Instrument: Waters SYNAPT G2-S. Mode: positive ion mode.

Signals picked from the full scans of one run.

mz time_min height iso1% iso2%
112.967 7.76 3.9e2 - -
142.989 7.76 3.5e2 - -
505.277 7.76 3.0e2 - -
361.154 7.76 2.0e2 - -
350.254 7.84 2.0e3 34 -
141.067 7.84 4.2e2 - -
144.993 7.84 3.5e2 - -
137.965 7.84 3.2e2 - -
138.981 7.84 3.1e2 - -
213.113 7.84 2.5e2 - -
259.167 7.89 1.1e3 - -
219.175 7.89 8.8e2 - -
193.131 7.89 4.5e2 - -
101.958 7.89 2.8e2 - -
140.961 7.89 2.6e2 - -
167.057 7.89 2.1e2 - -
145.955 7.97 3.8e2 - -
140.986 7.97 2.7e2 - -
142.985 8.03 4.6e2 - -
182.962 8.03 2.3e2 - -
125.968 8.03 2.3e2 - -
104.954 8.03 2.3e2 - -
100.014 8.03 2.2e2 - -
307.188 8.11 2.0e3 - -
296.295 8.11 6.8e2 - -
101.965 8.11 4.3e2 - -
287.102 8.11 3.9e2 - -
493.216 8.11 2.9e2 - -
337.232 8.16 9.8e2 - -
114.980 8.16 1.9e2 - -
141.984 8.22 2.5e3 - -
117.960 8.22 9.8e2 - -
385.178 8.22 7.1e2 - -
361.240 8.22 5.9e2 - -
230.145 8.22 3.3e2 - -
265.179 8.22 2.6e2 - -
104.070 8.30 2.0e2 - -
325.201 8.30 2.0e2 - -
127.967 8.30 1.8e2 - -
100.957 8.36 3.3e3 10 18
271.187 8.36 1.5e3 - -
165.991 8.36 7.6e2 - -
321.204 8.36 4.9e2 - -
200.202 8.36 3.9e2 - -
143.981 8.36 3.9e2 - -
215.889 8.36 3.8e2 - -
134.070 8.36 2.6e2 - -
305.209 8.36 2.5e2 - -
441.296 8.36 1.6e2 - -
115.965 8.44 2.7e3 - -
402.357 8.44 1.5e3 - -
436.346 8.44 8.5e2 22 -
261.112 8.44 4.6e2 - -
286.310 8.44 4.3e2 - -
245.078 8.44 2.2e2 - -
135.971 8.44 2.0e2 - -
326.379 8.49 2.3e3 - -
304.300 8.49 6.5e2 - -
383.183 8.49 2.6e2 - -
100.015 8.49 2.5e2 - -
167.996 8.49 2.0e2 - -
263.198 8.57 8.2e2 - -
243.885 8.57 5.3e2 - -
133.975 8.57 4.2e2 - -
201.074 8.57 3.1e2 - -
333.151 8.57 2.4e2 - -
305.155 8.57 1.8e2 - -
182.080 8.57 1.7e2 - -
322.271 8.63 2.3e3 - -
282.278 8.63 1.6e3 - -
593.327 8.63 5.2e2 - -
383.308 8.63 4.4e2 - -
365.230 8.63 2.6e2 - -
116.962 8.63 2.0e2 - -
335.219 8.69 1.6e3 - -
105.034 8.69 8.5e2 - -
126.960 8.69 7.2e2 - -
143.959 8.69 5.6e2 - -
167.987 8.69 3.4e2 - -
221.115 8.69 2.5e2 - -
313.235 8.77 3.5e3 - -
395.240 8.77 1.9e3 - -
124.965 8.77 1.9e3 - -
317.208 8.77 1.4e3 - -
269.208 8.77 1.3e3 - -
219.174 8.77 1.1e3 - -
430.389 8.77 1.1e3 - -
473.307 8.77 8.8e2 - -
561.360 8.77 6.7e2 - -
391.157 8.77 1.8e2 - -
507.294 8.82 1.0e3 - -
279.192 8.82 4.1e2 - -
230.141 8.82 4.0e2 - -
277.214 8.90 1.2e3 - -
639.380 8.90 1.1e3 - -
100.511 8.90 7.9e2 - -
116.972 8.90 4.8e2 - -
174.090 8.90 4.6e2 - -
226.953 8.90 4.4e2 - -
311.197 8.90 2.5e2 - -
